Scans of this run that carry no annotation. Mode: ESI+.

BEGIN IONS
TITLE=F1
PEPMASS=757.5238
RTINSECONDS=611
121.103 4
135.113 4
148.997 5
149.135 5
164.009 4
184.073 100
185.076 8
261.221 7
335.253 5
337.271 4
491.371 7
531.402 4
536.494 5
571.473 29
572.475 12
573.490 4
575.512 9
577.520 12
580.529 13
581.536 4
598.543 5
717.451 4
754.529 6
754.604 4
755.435 4
755.538 6
755.619 6
757.522 4
END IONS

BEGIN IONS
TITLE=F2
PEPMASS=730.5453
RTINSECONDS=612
95.086 5
97.101 3
109.102 5
121.101 4
135.116 6
148.997 4
155.011 4
183.042 8
265.254 14
339.289 10
340.291 4
601.516 8
602.522 3
603.535 100
604.538 41
605.541 10
END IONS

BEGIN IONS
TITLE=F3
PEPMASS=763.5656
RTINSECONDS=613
109.101 4
124.999 3
164.010 4
183.040 7
184.073 100
185.078 8
239.237 4
265.253 5
282.280 9
300.287 10
313.274 4
575.509 10
576.514 5
577.519 87
578.523 32
579.529 8
580.529 7
597.487 13
635.465 5
638.610 48
639.613 20
640.610 4
743.457 4
744.458 3
760.498 5
760.591 8
761.493 3
761.579 7
END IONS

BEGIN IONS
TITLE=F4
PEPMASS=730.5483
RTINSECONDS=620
121.101 4
135.117 4
148.996 3
183.043 7
247.242 5
265.253 11
339.290 9
340.293 4
592.496 3
601.509 5
603.535 100
604.538 38
605.540 11
727.511 4
END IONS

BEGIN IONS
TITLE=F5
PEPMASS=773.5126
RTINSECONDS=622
148.998 2
149.133 1
170.977 1
183.043 2
184.073 5
195.003 4
237.216 1
265.253 1
312.260 1
327.230 3
339.288 2
469.266 3
491.246 3
492.269 1
495.293 6
496.290 2
497.303 1
519.291 6
520.305 1
578.526 1
601.516 1
603.458 1
603.536 19
604.537 6
605.545 1
651.468 2
771.504 2
773.516 100
END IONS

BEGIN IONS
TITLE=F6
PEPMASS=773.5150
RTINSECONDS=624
121.103 1
170.979 2
183.041 2
184.075 6
195.004 5
201.048 1
265.251 1
327.226 3
328.228 1
339.287 4
469.268 2
491.249 3
492.258 1
495.290 6
496.298 2
519.294 4
520.305 2
577.525 2
601.529 1
603.536 23
604.539 7
605.544 1
629.556 1
771.497 4
773.513 100
END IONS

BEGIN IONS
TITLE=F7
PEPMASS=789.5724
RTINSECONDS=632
137.059 5
183.041 6
184.073 52
265.253 8
277.176 6
278.181 5
339.290 5
601.515 7
603.536 100
604.539 46
605.537 9
613.445 3
614.448 5
660.595 3
661.596 4
786.600 8
787.601 9
END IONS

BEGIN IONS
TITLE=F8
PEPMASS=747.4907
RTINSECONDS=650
95.086 3
135.118 4
148.997 100
170.978 3
183.042 6
265.254 8
266.259 3
313.272 4
339.291 5
465.239 4
469.270 15
470.270 4
487.282 4
491.252 5
577.520 18
578.528 6
589.443 4
601.519 9
603.535 65
604.538 25
619.472 7
620.474 3
623.501 11
624.512 4
625.516 57
626.522 14
745.480 19
747.491 49
END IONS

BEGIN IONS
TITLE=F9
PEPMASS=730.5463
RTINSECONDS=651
95.085 4
109.101 4
135.118 6
148.998 6
183.043 7
247.240 5
265.252 10
339.290 13
601.517 15
602.515 4
603.536 100
604.538 34
605.539 10
727.510 6
END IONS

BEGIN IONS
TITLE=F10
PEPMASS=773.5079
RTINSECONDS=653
97.101 2
148.999 2
170.977 2
183.043 3
195.004 3
265.250 5
327.226 9
339.291 4
340.294 2
469.267 6
470.277 3
489.233 2
491.246 9
492.254 3
601.502 3
602.520 2
603.533 26
604.539 11
635.466 4
636.478 2
643.465 2
644.461 3
770.471 4
771.493 14
773.507 100
END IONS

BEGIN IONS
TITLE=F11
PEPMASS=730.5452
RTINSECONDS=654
97.102 4
109.101 4
135.115 4
148.997 9
183.041 9
265.253 10
339.289 9
601.518 20
602.522 8
603.536 100
604.539 39
605.543 8
727.510 9
END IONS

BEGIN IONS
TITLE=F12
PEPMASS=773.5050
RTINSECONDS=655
170.978 6
183.040 2
195.003 2
265.252 3
327.227 11
339.290 7
447.284 2
469.265 8
489.244 2
491.252 11
492.253 4
601.515 4
603.536 27
604.537 9
605.543 3
635.463 2
644.444 3
739.437 2
771.494 15
773.507 100
END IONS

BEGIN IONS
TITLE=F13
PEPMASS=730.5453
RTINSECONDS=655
95.086 5
109.101 4
121.100 5
135.117 5
148.997 8
183.042 8
247.239 3
265.252 11
266.254 3
339.286 13
579.525 3
601.516 19
602.523 11
603.535 100
604.539 36
605.541 11
727.513 11
END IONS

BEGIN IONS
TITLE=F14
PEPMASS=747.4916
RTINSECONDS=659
135.117 4
148.997 100
167.007 4
170.979 5
265.253 5
301.214 6
327.223 4
469.272 19
470.270 3
491.254 4
577.514 11
601.523 10
602.526 5
603.534 41
604.538 18
605.541 3
619.472 4
623.500 17
624.501 8
625.519 43
626.523 11
745.477 18
747.490 50
END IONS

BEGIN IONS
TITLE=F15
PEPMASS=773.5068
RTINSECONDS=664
170.981 6
183.046 3
211.011 2
265.253 2
325.212 3
327.226 9
328.230 3
339.284 3
467.247 2
469.272 9
470.282 3
489.233 3
491.247 11
492.252 2
601.514 6
602.523 3
603.535 14
604.540 6
605.544 2
718.453 3
771.492 24
773.509 100
END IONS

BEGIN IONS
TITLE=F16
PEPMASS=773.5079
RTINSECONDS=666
121.102 2
170.978 3
183.041 4
195.005 2
325.210 2
327.225 8
328.228 2
339.281 3
467.261 2
469.269 10
470.274 2
489.244 2
491.251 10
492.248 3
601.521 5
602.528 4
603.536 13
604.538 6
717.439 3
771.491 35
773.508 100
END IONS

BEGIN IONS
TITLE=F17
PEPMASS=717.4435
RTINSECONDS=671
95.087 4
148.997 23
161.130 4
170.983 4
237.218 4
299.194 15
441.237 10
463.218 9
547.466 11
548.480 5
571.470 4
573.480 14
574.491 4
575.495 11
576.509 5
577.519 23
578.525 5
595.470 9
597.484 4
617.444 5
715.419 5
715.534 4
717.444 100
END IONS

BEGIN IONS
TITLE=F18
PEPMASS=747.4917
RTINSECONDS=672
95.086 3
135.115 3
148.997 100
150.000 3
167.007 5
170.975 4
183.039 4
265.254 7
301.212 9
443.248 3
465.231 4
467.254 5
469.270 15
470.272 4
491.248 5
577.523 9
601.518 11
602.520 6
603.534 36
604.540 12
605.545 3
623.506 20
624.500 11
625.516 38
626.518 10
745.476 26
747.492 64
END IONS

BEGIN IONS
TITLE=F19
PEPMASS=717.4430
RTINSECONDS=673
148.998 29
170.979 7
183.041 5
239.240 7
299.201 15
311.261 4
441.238 12
463.216 11
547.470 14
573.487 23
574.487 7
575.501 14
576.513 5
577.517 32
578.521 8
589.455 6
593.456 5
595.469 26
597.492 5
617.460 7
715.424 6
717.441 100
END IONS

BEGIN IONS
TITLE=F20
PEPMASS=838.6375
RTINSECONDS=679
579.281 1
613.480 6
614.478 1
662.605 2
680.625 2
772.499 1
773.504 5
774.502 1
838.637 100
END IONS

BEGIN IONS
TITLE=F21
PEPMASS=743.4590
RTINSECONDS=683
148.997 15
170.982 6
183.042 6
263.238 4
265.245 4
301.211 8
327.223 7
441.235 4
443.255 6
463.221 5
465.237 10
467.253 6
469.271 6
489.231 9
490.241 5
491.249 9
573.494 8
577.519 5
599.501 17
600.506 10
601.521 13
602.524 5
603.535 16
604.547 6
615.438 5
619.468 5
741.442 15
743.460 100
END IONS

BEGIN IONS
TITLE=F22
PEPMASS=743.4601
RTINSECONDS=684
95.088 5
148.998 18
170.980 10
183.043 5
299.194 12
301.213 8
325.209 7
327.225 4
441.238 5
443.255 6
463.219 6
465.234 12
467.250 6
469.268 7
489.237 5
491.252 6
573.480 5
575.503 4
599.498 12
600.510 7
601.522 13
602.527 5
603.532 27
604.537 6
615.437 9
616.448 4
741.440 11
743.458 100
END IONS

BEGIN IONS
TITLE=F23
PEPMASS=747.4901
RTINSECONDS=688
95.087 4
148.997 100
167.010 4
170.977 5
265.251 7
301.213 8
327.231 7
443.254 5
465.242 4
467.251 6
469.269 18
470.275 4
489.233 5
491.249 8
577.517 5
601.523 15
602.525 7
603.535 28
604.536 9
621.491 6
623.501 23
624.507 10
625.516 30
626.517 9
743.449 5
744.464 19
745.473 41
747.490 92
END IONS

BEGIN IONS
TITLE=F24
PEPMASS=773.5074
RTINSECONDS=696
170.977 5
211.011 2
325.208 6
326.209 3
327.226 16
328.235 2
339.290 2
467.252 2
469.269 13
470.283 2
489.234 4
491.251 12
492.247 3
599.504 2
601.521 6
602.533 2
603.534 15
604.538 4
639.512 3
640.492 2
717.440 3
769.471 4
770.479 12
771.398 2
771.495 54
773.507 100
END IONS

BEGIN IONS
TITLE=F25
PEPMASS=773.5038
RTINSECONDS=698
170.979 5
325.212 5
327.228 12
328.232 2
433.213 2
447.287 2
467.253 3
469.270 9
470.268 2
489.231 4
490.230 2
491.250 10
492.259 3
601.517 4
603.541 5
604.544 2
717.444 2
769.473 2
770.482 12
771.491 40
773.507 100
END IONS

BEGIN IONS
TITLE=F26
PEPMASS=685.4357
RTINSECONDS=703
683.437 1
685.437 100
END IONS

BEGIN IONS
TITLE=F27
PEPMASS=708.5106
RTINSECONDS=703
439.203 14
495.268 49
496.274 15
551.330 76
552.331 31
553.340 3
607.321 7
607.392 100
608.394 41
609.398 9
663.454 100
664.455 44
665.464 9
708.513 4
END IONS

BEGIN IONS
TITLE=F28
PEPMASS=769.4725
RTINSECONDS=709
170.980 7
325.215 15
326.206 4
327.227 15
328.236 3
465.238 7
467.253 8
468.254 4
469.264 14
487.212 3
489.236 17
490.243 5
491.253 21
492.261 5
599.507 7
602.517 3
603.543 4
767.461 3
769.477 100
END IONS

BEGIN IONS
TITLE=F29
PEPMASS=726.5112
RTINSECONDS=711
135.119 5
148.998 100
150.002 4
167.009 5
239.238 4
265.250 3
443.253 3
467.254 3
469.274 9
575.504 6
577.520 24
578.521 7
597.483 8
598.489 5
599.502 36
600.504 15
601.510 4
603.536 5
685.435 17
686.438 7
723.492 19
724.500 10
726.513 20
END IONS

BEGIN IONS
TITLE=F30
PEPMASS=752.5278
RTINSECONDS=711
95.086 3
148.997 100
167.007 4
265.255 7
469.268 14
470.273 4
601.515 6
602.523 6
603.534 27
604.537 10
623.499 17
624.503 8
625.515 41
626.522 19
749.506 29
750.511 11
752.530 33
END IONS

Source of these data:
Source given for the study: food metagenome
Instrument: maXis
Preparation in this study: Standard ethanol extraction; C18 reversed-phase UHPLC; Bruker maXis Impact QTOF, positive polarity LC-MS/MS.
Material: iceberg lettuce
Method: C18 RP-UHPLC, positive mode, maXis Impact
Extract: ethanol
Dataset: GFOP - Food - Plate20 fruit/veg
Keywords: Global FoodOmics, GFOP, food, fruit, vegetable, metabolome
